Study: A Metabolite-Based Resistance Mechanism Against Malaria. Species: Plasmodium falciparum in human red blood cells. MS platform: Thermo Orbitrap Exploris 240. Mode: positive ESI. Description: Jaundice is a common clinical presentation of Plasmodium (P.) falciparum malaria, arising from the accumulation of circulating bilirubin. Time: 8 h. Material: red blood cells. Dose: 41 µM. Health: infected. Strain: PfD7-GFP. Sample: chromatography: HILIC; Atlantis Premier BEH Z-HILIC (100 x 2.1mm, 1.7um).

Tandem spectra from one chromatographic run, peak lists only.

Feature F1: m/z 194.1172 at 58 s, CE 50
strong (>30%): 135.044 194.117
medium (5-30%): 58.065 107.049
weak (<5%): 49.989 110.860 148.112

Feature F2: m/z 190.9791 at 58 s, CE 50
strong (>30%): 105.963
medium (5-30%): 54.523 55.605 77.867 109.440 149.952

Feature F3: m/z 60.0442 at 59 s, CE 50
strong (>30%): 43.018 60.044
weak (<5%): 42.034

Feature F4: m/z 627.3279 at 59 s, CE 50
strong (>30%): 241.113 368.174 627.331
medium (5-30%): 125.247 138.287 180.580

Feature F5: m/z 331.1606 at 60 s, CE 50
strong (>30%): 84.044 144.066
medium (5-30%): 87.974 326.888

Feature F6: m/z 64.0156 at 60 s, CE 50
strong (>30%): 53.053

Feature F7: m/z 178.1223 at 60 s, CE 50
strong (>30%): 42.764 68.248 163.100 178.121
medium (5-30%): 42.706 80.586

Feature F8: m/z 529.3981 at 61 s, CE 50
strong (>30%): 78.087 86.097 104.107 184.073 264.811 272.726

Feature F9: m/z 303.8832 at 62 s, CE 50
strong (>30%): 58.065 91.054
medium (5-30%): 212.237
weak (<5%): 274.225

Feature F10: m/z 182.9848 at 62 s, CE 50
strong (>30%): 151.058
medium (5-30%): 63.412 63.692 105.299 134.657

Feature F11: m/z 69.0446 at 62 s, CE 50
strong (>30%): 69.045
medium (5-30%): 58.685

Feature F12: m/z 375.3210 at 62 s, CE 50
strong (>30%): 142.005 193.796 246.109 283.080

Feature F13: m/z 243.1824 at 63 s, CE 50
strong (>30%): 50.558 52.073 80.189 82.170 87.441 102.092 104.624 161.677

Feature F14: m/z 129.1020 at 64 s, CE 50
strong (>30%): 70.335 95.111 108.794 112.091 129.102

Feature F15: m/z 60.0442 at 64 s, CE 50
strong (>30%): 43.018 60.044
weak (<5%): 42.034

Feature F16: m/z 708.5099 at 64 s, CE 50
strong (>30%): 327.079 383.141 439.204 495.269 551.327 607.386
medium (5-30%): 94.911 145.054 415.959 426.416 662.152

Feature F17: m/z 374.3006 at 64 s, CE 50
strong (>30%): 69.951 86.853 101.285 175.241 316.871

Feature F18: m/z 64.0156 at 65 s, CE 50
strong (>30%): 40.246 41.244 43.993 47.810 48.216 48.469 49.362 49.995 50.766 51.431 51.758 51.826 54.409 55.010 56.299 57.152 59.051 59.955 60.323 61.935 62.317

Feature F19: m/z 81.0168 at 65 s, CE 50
strong (>30%): 81.017
medium (5-30%): 65.994 73.651

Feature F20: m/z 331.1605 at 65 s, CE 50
strong (>30%): 84.045 98.203 154.824 242.493 325.464

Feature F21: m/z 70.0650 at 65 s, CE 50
strong (>30%): 70.065
medium (5-30%): 49.241

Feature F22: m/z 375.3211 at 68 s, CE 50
strong (>30%): 108.465 141.512 162.247 164.987 299.744

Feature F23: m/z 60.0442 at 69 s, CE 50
strong (>30%): 43.018 60.044
weak (<5%): 42.034

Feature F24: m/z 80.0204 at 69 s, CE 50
strong (>30%): 62.010 62.014 63.998 64.997 80.020

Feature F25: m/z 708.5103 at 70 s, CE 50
strong (>30%): 327.079 383.142 439.203 495.266 551.328 607.392
medium (5-30%): 200.247 251.047 402.148

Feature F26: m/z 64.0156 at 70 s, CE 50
strong (>30%): 40.782 43.360 43.720 43.923 44.421 44.762 44.934 45.474 46.547 50.020 50.063 50.692 51.440 54.265 54.968 55.378 55.838 58.481 61.052 61.191 61.897 64.019

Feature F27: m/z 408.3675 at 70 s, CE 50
strong (>30%): 57.351 71.871 75.880 239.600

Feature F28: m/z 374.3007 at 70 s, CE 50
strong (>30%): 56.285 63.867 108.521 201.160 244.628 278.487

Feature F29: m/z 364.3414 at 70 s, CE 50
strong (>30%): 54.877 54.997 56.344 59.091 75.981 78.476 94.204 144.260

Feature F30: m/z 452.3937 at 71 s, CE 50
strong (>30%): 58.408 69.885 84.847 129.217 353.072

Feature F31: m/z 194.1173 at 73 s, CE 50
strong (>30%): 115.127 135.045 163.178 170.026 194.117

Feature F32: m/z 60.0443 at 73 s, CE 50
strong (>30%): 43.018 60.044
weak (<5%): 42.034

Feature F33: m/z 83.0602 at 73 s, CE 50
strong (>30%): 42.034
medium (5-30%): 83.060

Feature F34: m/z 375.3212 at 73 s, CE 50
strong (>30%): 78.916 87.085 228.865 250.954

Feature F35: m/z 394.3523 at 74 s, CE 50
strong (>30%): 88.109 103.006

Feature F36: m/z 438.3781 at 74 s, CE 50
strong (>30%): 69.952 78.111 89.060 128.049 432.490

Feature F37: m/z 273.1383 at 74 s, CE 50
strong (>30%): 73.012 180.082 273.141
medium (5-30%): 84.936

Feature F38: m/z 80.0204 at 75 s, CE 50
strong (>30%): 62.014 63.998 64.997 65.001 80.020
medium (5-30%): 42.950

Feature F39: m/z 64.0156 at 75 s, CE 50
strong (>30%): 44.882 45.299 50.554 51.696

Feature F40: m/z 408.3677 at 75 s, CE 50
strong (>30%): 58.902 76.092 95.015 247.865 369.876

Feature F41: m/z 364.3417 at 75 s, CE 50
strong (>30%): 73.914 91.461 95.811 134.925 160.389

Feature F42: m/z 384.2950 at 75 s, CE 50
strong (>30%): 59.049 89.058 94.959 135.096 146.096 277.330

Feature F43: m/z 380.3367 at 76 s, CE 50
strong (>30%): 56.845 57.631 60.345 65.918 111.947 266.483

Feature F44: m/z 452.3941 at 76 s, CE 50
strong (>30%): 89.060 152.897 214.939 225.852

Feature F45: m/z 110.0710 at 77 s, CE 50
strong (>30%): 110.071
medium (5-30%): 42.034 68.048 70.082

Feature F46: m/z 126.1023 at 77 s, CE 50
strong (>30%): 42.034 42.701 95.436

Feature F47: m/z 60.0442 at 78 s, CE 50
strong (>30%): 43.018 60.044
weak (<5%): 42.034

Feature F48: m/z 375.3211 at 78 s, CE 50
strong (>30%): 55.979 74.366 108.846 147.205 228.400

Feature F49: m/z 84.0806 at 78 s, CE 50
strong (>30%): 42.034 84.081
medium (5-30%): 40.389 42.096

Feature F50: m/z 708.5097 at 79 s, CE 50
strong (>30%): 327.078 383.140 439.203 495.266 551.326 607.397
medium (5-30%): 165.133 251.048 262.111

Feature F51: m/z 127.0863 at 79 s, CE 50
strong (>30%): 45.033 51.003 127.087
